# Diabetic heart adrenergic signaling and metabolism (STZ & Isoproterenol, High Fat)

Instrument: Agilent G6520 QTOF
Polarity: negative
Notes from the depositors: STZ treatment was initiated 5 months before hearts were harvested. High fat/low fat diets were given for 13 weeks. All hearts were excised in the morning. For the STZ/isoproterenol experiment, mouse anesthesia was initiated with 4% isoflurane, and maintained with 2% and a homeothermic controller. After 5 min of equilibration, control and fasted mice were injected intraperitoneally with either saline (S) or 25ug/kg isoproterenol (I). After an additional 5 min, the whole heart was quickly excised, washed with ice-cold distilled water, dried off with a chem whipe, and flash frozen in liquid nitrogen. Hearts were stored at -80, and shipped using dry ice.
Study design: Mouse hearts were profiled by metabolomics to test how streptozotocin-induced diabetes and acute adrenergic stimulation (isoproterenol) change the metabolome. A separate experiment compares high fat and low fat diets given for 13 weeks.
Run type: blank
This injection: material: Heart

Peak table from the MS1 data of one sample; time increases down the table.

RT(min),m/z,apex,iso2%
9.60,298.827,2.1e3,-
9.60,760.545,1.9e3,-
9.60,402.789,1.8e3,-
9.60,564.703,1.8e3,-
9.60,698.571,1.7e3,-
9.60,628.649,1.6e3,-
9.60,724.494,1.6e3,-
9.62,536.669,2.9e3,-
9.62,304.843,2.5e3,-
9.62,776.474,2.3e3,-
9.62,296.830,2.2e3,-
9.62,626.650,2.0e3,-
9.62,566.703,2.0e3,-
9.62,770.502,1.9e3,-
9.62,522.700,1.8e3,-
9.62,508.745,1.6e3,-
9.62,354.790,1.5e3,-
9.62,730.622,1.5e3,-
9.63,538.667,4.4e3,-
9.63,238.873,2.8e3,-
9.63,772.492,2.5e3,-
9.63,766.499,2.3e3,-
9.63,518.704,2.3e3,-
9.63,364.796,2.2e3,-
9.63,240.870,2.0e3,-
9.63,792.495,1.8e3,-
9.63,822.481,1.8e3,-
9.63,828.451,1.8e3,-
9.63,426.824,1.8e3,-
9.63,450.786,1.6e3,-
9.63,456.749,1.6e3,-
9.63,526.719,1.6e3,-
9.63,844.530,1.5e3,-
9.63,842.556,1.4e3,-
9.65,200.879,4.5e3,-
9.65,656.575,4.3e3,-
9.65,646.596,2.6e3,-
9.65,380.904,2.0e3,-
9.65,306.838,2.0e3,-
9.65,344.828,1.8e3,-
9.65,290.835,1.7e3,-
9.65,760.534,1.7e3,-
9.65,398.794,1.6e3,-
9.65,810.500,1.5e3,-
9.65,380.824,1.4e3,-
9.65,1006.308,1.4e3,-
9.67,594.626,2.7e3,-
9.67,420.836,2.2e3,-
9.67,580.659,2.2e3,-
9.67,584.674,1.7e3,-
9.67,832.458,1.7e3,-
9.67,948.365,1.7e3,-
9.67,322.867,1.6e3,-
9.67,806.504,1.5e3,-
9.67,936.398,1.5e3,-
9.67,750.552,1.5e3,-
9.68,600.606,2.5e3,-
9.68,412.746,1.9e3,-
9.68,624.656,1.7e3,-
9.68,938.397,1.6e3,-
9.68,928.415,1.4e3,-
9.68,996.339,1.3e3,-
9.70,482.686,2.6e3,-
9.70,714.535,2.5e3,-
9.70,310.901,1.8e3,-
9.70,892.398,1.8e3,-
9.70,356.784,1.8e3,-
9.70,660.561,1.7e3,-
9.70,940.372,1.4e3,-
9.71,532.654,3.8e3,-
9.71,480.708,3.6e3,-
9.71,260.833,3.5e3,-
9.71,474.696,3.0e3,-
9.71,712.538,2.2e3,-
9.71,644.624,2.1e3,-
9.71,696.564,2.0e3,-
9.71,704.554,1.9e3,-
9.71,834.434,1.9e3,-
9.71,342.832,1.8e3,-
9.71,812.481,1.7e3,-
9.71,640.605,1.6e3,-
9.71,248.877,1.4e3,-
9.73,596.625,4.1e3,-
9.73,598.617,3.9e3,-
9.73,638.614,2.5e3,-
9.73,778.459,2.4e3,-
9.73,586.656,2.4e3,-
9.73,420.757,2.3e3,-
9.73,416.739,2.0e3,-
9.73,958.309,1.9e3,-
9.73,368.858,1.8e3,-
9.73,424.742,1.7e3,-
9.73,890.408,1.6e3,-
9.73,878.431,1.6e3,-
9.73,398.875,1.6e3,-
9.73,484.780,1.6e3,-
9.75,490.663,5.3e3,-
9.75,658.570,3.0e3,-
9.75,600.593,3.0e3,-
9.75,764.480,2.6e3,-
9.75,830.454,2.1e3,-
9.75,634.623,1.7e3,-
9.75,1010.283,1.7e3,-
9.75,888.408,1.7e3,-
9.75,950.345,1.6e3,-
9.75,814.457,1.5e3,-
9.75,476.694,1.4e3,-
9.75,894.386,1.4e3,-
9.76,540.648,4.2e3,-
9.76,782.445,3.4e3,-
9.76,376.747,2.8e3,-
9.76,652.575,2.4e3,-
9.76,362.800,2.2e3,-
9.76,522.704,1.8e3,-
9.76,263.091,1.7e3,-
9.76,952.329,1.5e3,-
9.76,966.295,1.5e3,-
9.76,810.470,1.4e3,-
9.76,428.815,1.3e3,-
9.78,482.674,3.3e3,-
9.78,592.609,3.0e3,-
9.78,650.568,2.9e3,-
9.78,478.713,2.6e3,-
9.78,770.489,2.3e3,-
9.78,708.529,1.9e3,-
9.78,830.447,1.8e3,-
9.78,1008.298,1.4e3,-
9.78,730.477,1.3e3,-
9.80,314.795,6.1e3,-
9.80,654.582,3.8e3,-
9.80,604.577,3.0e3,-
9.80,646.583,2.6e3,-
9.80,644.612,2.2e3,-
9.80,528.683,2.0e3,-
9.80,694.563,2.0e3,-
9.80,284.871,1.9e3,-
9.80,718.517,1.8e3,-
9.80,1000.272,1.7e3,-
9.80,898.362,1.7e3,-
9.80,948.346,1.6e3,-
9.80,886.403,1.4e3,-
9.81,590.609,4.2e3,-
9.81,472.700,3.7e3,-
9.81,422.751,2.8e3,-
9.81,430.707,2.7e3,-
9.81,772.481,2.4e3,-
9.81,534.652,2.3e3,-
9.81,840.404,2.1e3,-
9.81,198.957,2.1e3,-
9.81,696.553,1.7e3,-
9.81,730.463,1.7e3,-
9.81,728.477,1.6e3,-
9.81,760.522,1.5e3,-
9.83,374.750,4.2e3,-
9.83,594.620,2.9e3,-
9.83,786.439,2.9e3,-
9.83,372.752,2.7e3,-
9.83,774.468,2.7e3,-
9.83,716.529,2.3e3,-
9.83,853.364,1.9e3,-
9.83,820.466,1.9e3,-
9.83,836.411,1.8e3,-
9.83,402.784,1.8e3,-
9.83,999.257,1.7e3,-
9.83,900.359,1.5e3,-
9.83,1014.280,1.4e3,-
9.83,322.864,1.3e3,-
9.85,552.616,3.6e3,-
9.85,414.742,2.7e3,-
9.85,650.557,2.5e3,-
9.85,470.705,2.0e3,-
9.85,580.651,2.0e3,-
9.85,702.565,1.4e3,-
9.86,492.661,4.6e3,-
9.86,666.530,3.7e3,-
9.86,530.659,3.6e3,-
9.86,546.616,3.4e3,-
9.86,724.489,2.2e3,-
9.86,726.488,2.2e3,-
9.86,842.399,2.0e3,-
9.86,722.492,1.9e3,-
9.86,846.386,1.6e3,-
9.86,844.395,1.6e3,-
9.86,902.355,1.4e3,-
9.88,658.559,2.8e3,-
9.88,664.534,2.7e3,-
9.88,674.497,2.4e3,-
9.88,670.523,2.2e3,-
9.88,436.701,2.0e3,-
9.88,885.337,1.7e3,-
9.88,368.955,1.6e3,-
9.88,720.487,1.5e3,-
9.88,752.513,1.4e3,-
9.90,550.617,5.6e3,-
9.90,610.572,4.1e3,-
9.90,252.820,3.7e3,-
9.90,780.443,2.8e3,-
9.90,824.402,2.5e3,-
9.90,838.402,2.1e3,-
9.90,586.644,1.8e3,-
9.90,892.383,1.5e3,-
9.90,960.304,1.3e3,-
9.91,548.620,5.3e3,-
9.91,432.706,4.9e3,-
9.91,588.617,3.6e3,-
9.91,648.559,3.5e3,-
9.91,662.532,2.1e3,-
9.91,708.518,1.8e3,-
9.91,312.892,1.4e3,-
9.93,608.574,4.9e3,-
9.93,318.790,3.8e3,-
9.93,544.606,3.4e3,-
9.93,668.526,3.1e3,-
9.93,784.441,3.0e3,-
9.93,638.600,2.5e3,-
9.93,788.425,2.4e3,-
9.93,848.364,1.7e3,-
9.93,791.431,1.7e3,-
9.93,354.787,1.4e3,-
9.93,962.299,1.4e3,-
9.93,1012.264,1.4e3,-
9.95,542.609,4.3e3,-
9.95,606.577,4.3e3,-
9.95,600.578,3.0e3,-
9.95,774.453,2.8e3,-
9.95,161.984,2.7e3,-
9.95,677.489,2.6e3,-
9.95,494.659,2.6e3,-
9.95,660.539,2.2e3,-
9.95,1060.217,1.8e3,-
9.95,528.662,1.7e3,-
9.95,1010.264,1.5e3,-
9.96,248.826,5.8e3,-
9.96,484.651,4.1e3,-
9.96,434.703,4.0e3,-
9.96,482.669,2.9e3,-
9.96,822.399,2.5e3,-
9.96,650.543,2.4e3,-
9.96,884.348,2.3e3,-
9.96,939.300,2.2e3,-
9.96,826.397,2.0e3,-
9.96,412.750,1.8e3,-
9.96,554.615,1.6e3,-
9.96,858.358,1.6e3,-
9.98,486.646,2.6e3,-
9.98,1117.160,2.2e3,-
9.98,288.971,2.1e3,-
9.98,612.569,2.0e3,-
9.98,938.319,1.5e3,-
9.98,580.644,1.5e3,-
10.00,104.029,3.4e3,-
10.00,766.445,3.3e3,-
10.00,776.443,3.2e3,-
10.00,424.695,3.1e3,-
10.00,228.910,2.2e3,-
10.00,834.410,1.9e3,-
10.00,938.297,1.8e3,-
10.00,996.274,1.5e3,-
10.00,730.463,1.4e3,-
10.01,426.692,3.0e3,-
10.01,778.440,2.8e3,-
10.01,1027.231,2.2e3,-
10.01,428.689,1.6e3,-
10.01,964.279,1.4e3,-
10.03,176.034,1.4e3,-
10.05,201.042,5.4e3,-
10.05,488.661,3.0e3,-
10.05,1114.163,1.8e3,-
10.05,134.904,1.5e3,-
10.05,973.275,1.4e3,-
10.05,366.738,1.4e3,-
10.06,258.908,3.4e3,-
10.06,825.380,3.1e3,-
10.06,1085.183,2.3e3,-
10.06,851.365,2.3e3,-
10.06,1176.117,1.8e3,-
10.06,1174.117,1.8e3,-
10.08,791.426,2.0e3,-
10.08,967.272,2.0e3,-
10.08,672.509,1.7e3,-
10.08,976.262,1.5e3,-
10.08,836.398,1.4e3,-
10.08,733.446,1.4e3,-
10.10,774.439,2.7e3,-
10.10,1147.136,2.3e3,-
10.10,1115.161,2.3e3,-
10.10,646.547,2.1e3,-
10.10,308.780,1.7e3,-
10.10,1003.240,1.5e3,-
10.10,834.396,1.5e3,-
10.11,911.310,3.7e3,-
10.11,648.530,3.4e3,-
10.11,971.264,3.2e3,-
10.11,269.966,2.7e3,-
10.11,1055.209,1.6e3,-
10.11,1177.116,1.4e3,-
10.13,540.619,3.4e3,-
10.13,969.268,3.2e3,-
10.13,650.526,2.9e3,-
10.13,1029.222,2.8e3,-
10.13,939.291,2.5e3,-
10.13,1119.156,1.7e3,-
10.15,1144.139,3.5e3,-
10.15,1058.202,2.9e3,-
10.15,1084.185,2.9e3,-
10.15,1001.243,2.5e3,-
10.15,189.035,2.1e3,-
10.15,654.574,1.9e3,-
10.15,1175.117,1.7e3,-
10.15,1025.227,1.4e3,-
10.15,110.065,1.4e3,-
10.16,793.406,3.8e3,-
10.16,732.446,3.7e3,-
10.16,1148.133,2.7e3,-
10.16,944.287,1.8e3,-
10.18,941.288,3.6e3,-
10.18,1090.174,2.9e3,-
10.18,768.442,2.1e3,-
10.18,915.304,1.7e3,-
10.20,1118.160,2.1e3,-
10.20,214.008,1.9e3,-
10.20,656.559,1.7e3,-
10.20,271.964,1.7e3,-
10.21,913.307,3.3e3,-
10.21,1089.178,2.3e3,-
10.21,997.249,2.2e3,-
10.21,973.262,2.0e3,-
10.21,1142.143,1.9e3,-
10.21,132.912,1.8e3,-
10.23,131.038,3.9e3,-
10.23,764.427,3.5e3,-
10.23,884.331,3.2e3,-
10.23,1092.171,1.6e3,-
10.25,824.377,4.7e3,-
10.25,1000.246,3.2e3,-
10.25,1060.199,2.0e3,58
10.25,791.422,2.0e3,-
10.26,882.334,3.9e3,-
10.26,909.315,2.2e3,-
10.26,739.435,1.8e3,-
10.26,789.439,1.6e3,-
10.26,857.345,1.4e3,-
10.26,626.520,1.4e3,-
10.28,212.010,5.6e3,-
10.28,881.334,3.4e3,-
10.28,826.374,3.2e3,-
10.28,998.249,3.1e3,-
10.28,1027.225,2.8e3,-
10.28,1173.120,1.5e3,-
10.30,765.418,4.2e3,-
10.30,1086.181,3.9e3,-
10.30,883.331,3.7e3,-
10.30,825.373,3.6e3,-
10.30,940.291,3.1e3,-
10.30,1057.203,2.8e3,-
10.30,880.340,2.8e3,-
10.30,763.422,2.5e3,-
10.30,617.529,1.7e3,-
10.31,647.507,3.4e3,-
10.31,822.380,3.3e3,-
10.31,999.245,3.2e3,-
10.33,1146.135,3.9e3,-
10.33,768.425,2.3e3,-
10.33,943.286,2.3e3,-
10.33,392.944,2.1e3,-
10.33,591.546,1.4e3,-
10.35,1026.225,5.5e3,-
10.35,855.350,3.1e3,-
10.35,851.356,3.0e3,-
10.35,1145.139,2.6e3,-
10.35,1059.200,2.5e3,-
10.35,916.301,2.2e3,-
10.35,886.329,1.7e3,-
10.35,1036.210,1.5e3,-
10.36,910.311,5.5e3,-
10.36,856.347,4.4e3,-
10.36,1032.215,4.2e3,-
10.36,976.254,2.1e3,-
10.36,214.013,1.6e3,-
10.38,912.307,6.0e3,-
10.38,1088.177,4.2e3,-
10.38,853.352,4.0e3,-
10.38,737.438,3.0e3,-
10.38,908.316,2.9e3,-
10.38,1024.229,2.8e3,-
10.38,797.393,2.7e3,-
10.38,1150.131,1.8e3,-
10.38,1149.133,1.4e3,-
10.38,769.412,1.4e3,-
10.39,972.261,5.9e3,-
10.39,795.398,4.8e3,-
10.39,650.505,3.4e3,-
10.39,198.943,1.8e3,-
10.39,672.494,1.7e3,-
10.41,800.386,5.4e3,-
10.41,996.250,1.4e3,-
10.43,766.422,4.4e3,-
10.43,850.357,4.2e3,-
10.44,914.304,4.3e3,-
10.44,740.433,3.9e3,-
